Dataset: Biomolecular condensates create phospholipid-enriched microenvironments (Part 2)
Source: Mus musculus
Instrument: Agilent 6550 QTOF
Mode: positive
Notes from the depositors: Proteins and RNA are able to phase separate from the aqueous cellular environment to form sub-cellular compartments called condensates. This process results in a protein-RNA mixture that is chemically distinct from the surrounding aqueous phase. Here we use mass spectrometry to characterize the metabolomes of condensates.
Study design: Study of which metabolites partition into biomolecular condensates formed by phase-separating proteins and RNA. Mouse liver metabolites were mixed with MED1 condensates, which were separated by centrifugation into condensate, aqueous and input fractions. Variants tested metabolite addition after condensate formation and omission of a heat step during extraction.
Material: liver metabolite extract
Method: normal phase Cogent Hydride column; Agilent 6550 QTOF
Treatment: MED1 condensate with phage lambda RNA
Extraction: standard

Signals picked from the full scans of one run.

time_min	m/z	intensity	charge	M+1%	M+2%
0.97	272.2	3.4e4	-	-	-
0.97	267.2	3.0e4	-	-	-
0.97	367.4	2.6e4	-	-	-
0.97	430.4	2.4e4	-	-	-
0.97	137.1	2.3e4	-	-	-
0.97	295.2	2.3e4	-	-	-
0.97	241.1	2.1e4	-	-	-
0.97	510.4	2.1e4	-	-	-
0.97	412.4	2.0e4	-	-	-
0.97	427.4	2.0e4	-	-	-
0.97	121.1	1.9e4	-	-	-
0.97	467.4	1.9e4	-	-	-
0.97	442.4	1.9e4	-	-	-
0.97	242.2	1.7e4	-	-	-
0.97	409.4	1.6e4	-	-	-
0.97	481.5	1.5e4	-	-	-
0.97	440.4	1.5e4	-	-	-
0.97	337.2	1.4e4	-	-	-
0.97	318.2	1.3e4	-	-	-
0.97	455.4	1.3e4	-	-	-
0.97	208.1	1.1e4	-	-	-
0.97	331.2	1.1e4	-	-	-
0.97	345.3	1.1e4	-	-	-
0.97	115.1	1.1e4	-	-	-
0.97	553.3	1.1e4	-	-	-
0.97	135.1	1.0e4	-	-	-
0.97	323.2	1.0e4	-	-	-
0.97	254.2	1.0e4	-	-	-
0.97	523.5	1.0e4	-	-	-
0.97	483.4	9.2e3	-	-	-
0.97	352.2	8.6e3	-	-	-
0.98	286.2	3.8e4	-	-	-
0.98	167.1	3.3e4	-	-	-
0.98	548.3	2.9e4	-	-	-
0.98	439.4	2.1e4	-	-	-
0.98	428.4	2.0e4	-	-	-
0.98	554.5	1.9e4	-	-	-
0.98	193.1	1.8e4	-	-	-
0.98	362.3	1.8e4	-	-	-
0.98	349.2	1.2e4	-	-	-
0.98	235.2	1.1e4	-	-	-
0.98	179.1	1.1e4	-	-	-
0.98	331.2	1.1e4	-	-	-
0.98	479.5	1.0e4	-	-	-
0.98	193.2	9.4e3	-	-	-
0.98	379.3	8.8e3	-	-	-
1.00	223.2	3.5e4	-	-	-
1.00	526.4	3.3e4	-	-	-
1.00	592.4	3.0e4	-	-	-
1.00	397.4	2.9e4	1	33	-
1.00	399.3	2.5e4	-	-	-
1.00	281.2	2.3e4	-	-	-
1.00	434.2	1.8e4	-	-	-
1.00	209.1	1.3e4	-	-	-
1.00	525.3	1.3e4	-	-	-
1.00	177.1	1.0e4	-	-	-
1.00	163.1	1.0e4	-	-	-
1.00	249.2	9.9e3	-	-	-
1.02	496.4	3.9e4	-	-	-
1.02	518.3	2.7e4	-	-	-
1.02	570.5	2.6e4	-	-	-
1.02	582.3	2.6e4	-	-	-
1.02	903.4	2.5e4	1	58	-
1.02	614.5	2.0e4	-	-	-
1.02	566.3	1.9e4	-	-	-
1.02	377.2	1.9e4	-	-	-
1.02	361.3	1.5e4	-	-	-
1.02	390.3	1.4e4	-	-	-
1.02	331.3	1.3e4	-	-	-
1.02	524.4	1.1e4	-	-	-
1.02	247.2	1.0e4	-	-	-
1.03	550.3	3.9e4	-	-	-
1.03	498.3	1.9e4	-	-	-
1.03	309.2	1.9e4	-	-	-
1.03	480.3	1.6e4	-	-	-
1.03	437.4	1.4e4	-	-	-
1.03	398.3	1.2e4	-	-	-
1.03	417.3	1.0e4	-	-	-
1.03	191.1	9.3e3	-	-	-
1.05	433.2	1.7e4	-	-	-
1.05	111.1	1.6e4	-	-	-
1.07	315.2	2.8e4	-	-	-
1.07	119.1	1.7e4	-	-	-
1.07	451.1	1.0e4	-	-	-
1.08	638.1	3.6e4	-	-	-
1.08	416.3	2.8e4	-	-	-
1.08	256.2	1.9e4	-	-	-
1.08	515.3	1.8e4	-	-	-
1.08	379.2	1.7e4	-	-	-
1.08	231.2	1.3e4	-	-	-
1.08	201.2	1.2e4	-	-	-
1.08	285.2	1.2e4	-	-	-
1.08	373.3	1.1e4	-	-	-
1.08	107.1	1.1e4	-	-	-
1.08	662.1	8.7e3	-	-	-
1.10	230.1	1.5e4	-	-	-
1.10	207.1	1.4e4	-	-	-
1.10	142.1	1.3e4	-	-	-
1.10	110.1	1.0e4	-	-	-
1.10	244.2	8.7e3	-	-	-
1.12	402.3	3.5e4	1	28	-
1.12	370.3	3.5e4	-	-	-
1.12	531.3	2.2e4	-	-	-
1.12	482.4	1.9e4	-	-	-
1.12	237.2	1.6e4	-	-	-
1.12	165.1	1.3e4	-	-	-
1.12	393.4	9.1e3	-	-	-
1.13	167.1	3.5e4	-	-	-
1.13	384.3	3.1e4	-	-	-
1.13	197.2	2.4e4	-	-	-
1.13	300.3	1.8e4	-	-	-
1.13	123.1	1.6e4	-	-	-
1.13	404.3	1.3e4	-	-	-
1.13	212.1	9.9e3	-	-	-
1.13	161.1	9.3e3	-	-	-
1.13	226.2	8.9e3	-	-	-
1.15	318.2	3.4e4	-	-	-
1.15	251.2	2.8e4	-	-	-
1.15	867.5	2.3e4	-	-	-
1.15	151.1	1.6e4	-	-	-
1.15	228.2	1.6e4	-	-	-
1.15	376.3	1.4e4	-	-	-
1.15	905.5	1.2e4	-	-	-
1.15	292.2	1.2e4	-	-	-
1.15	155.1	1.1e4	-	-	-
1.15	496.5	1.0e4	-	-	-
1.15	224.1	8.9e3	-	-	-
1.15	537.5	8.6e3	-	-	-
1.17	302.2	3.9e4	1	29	-
1.17	273.2	3.7e4	-	-	-
1.17	400.3	3.0e4	-	-	-
1.17	185.1	3.0e4	-	-	-
1.17	109.1	2.9e4	-	-	-
1.17	137.1	2.6e4	-	-	-
1.17	304.2	2.4e4	-	-	-
1.17	295.2	2.3e4	-	-	-
1.17	265.2	2.2e4	-	-	-
1.17	419.3	2.2e4	-	-	-
1.17	361.3	2.1e4	-	-	-
1.17	312.3	1.9e4	-	-	-
1.17	426.4	1.9e4	-	-	-
1.17	442.4	1.6e4	-	-	-
1.17	295.3	1.6e4	-	-	-
1.17	335.2	1.6e4	-	-	-
1.17	125.1	1.6e4	-	-	-
1.17	334.2	1.6e4	-	-	-
1.17	253.1	1.5e4	-	-	-
1.17	383.0	1.4e4	-	-	-
1.17	356.4	1.2e4	-	-	-
1.17	153.1	1.2e4	-	-	-
1.17	147.1	1.1e4	-	-	-
1.17	451.4	1.0e4	-	-	-
1.17	384.4	1.0e4	-	-	-
1.17	454.5	8.1e3	-	-	-
1.18	301.2	3.7e4	1	28	-
1.18	95.1	3.6e4	-	-	-
1.18	274.2	3.3e4	-	-	-
1.18	385.3	3.1e4	1	34	-
1.18	211.2	3.0e4	-	-	-
1.18	111.0	2.9e4	-	-	-
1.18	202.1	2.8e4	-	-	-
1.18	398.4	2.7e4	-	-	-
1.18	351.2	2.7e4	-	-	-
1.18	227.1	2.5e4	-	-	-
1.18	329.2	2.5e4	-	-	-
1.18	413.4	2.2e4	-	-	-
1.18	323.3	1.5e4	-	-	-
1.18	441.4	1.5e4	-	-	-
1.18	169.1	1.4e4	-	-	-
1.18	290.2	1.4e4	-	-	-
1.18	468.4	1.3e4	-	-	-
1.18	221.2	1.2e4	-	-	-
1.18	135.1	1.2e4	-	-	-
1.18	188.1	1.2e4	-	-	-
1.18	418.3	1.1e4	-	-	-
1.18	414.4	1.1e4	-	-	-
1.18	469.4	1.1e4	-	-	-
1.18	363.3	9.5e3	-	-	-
1.18	465.5	9.1e3	-	-	-
1.18	93.1	9.1e3	-	-	-
1.20	272.2	3.7e4	-	-	-
1.20	287.2	3.7e4	1	25	26
1.20	288.2	3.3e4	1	28	-
1.20	232.2	3.0e4	-	-	-
1.20	237.2	3.0e4	-	-	-
1.20	397.3	2.7e4	-	-	-
1.20	439.4	2.2e4	-	-	-
1.20	153.1	2.2e4	-	-	-
1.20	279.2	2.0e4	-	-	-
1.20	309.3	1.9e4	-	-	-
1.20	218.1	1.7e4	-	-	-
1.20	141.1	1.6e4	-	-	-
1.20	311.2	1.4e4	-	-	-
1.20	275.2	1.4e4	-	-	-
1.20	133.1	1.4e4	-	-	-
1.20	274.2	1.4e4	-	-	-
1.20	320.2	1.4e4	-	-	-
1.20	481.5	1.3e4	-	-	-
1.20	223.1	1.3e4	-	-	-
1.20	437.4	1.2e4	-	-	-
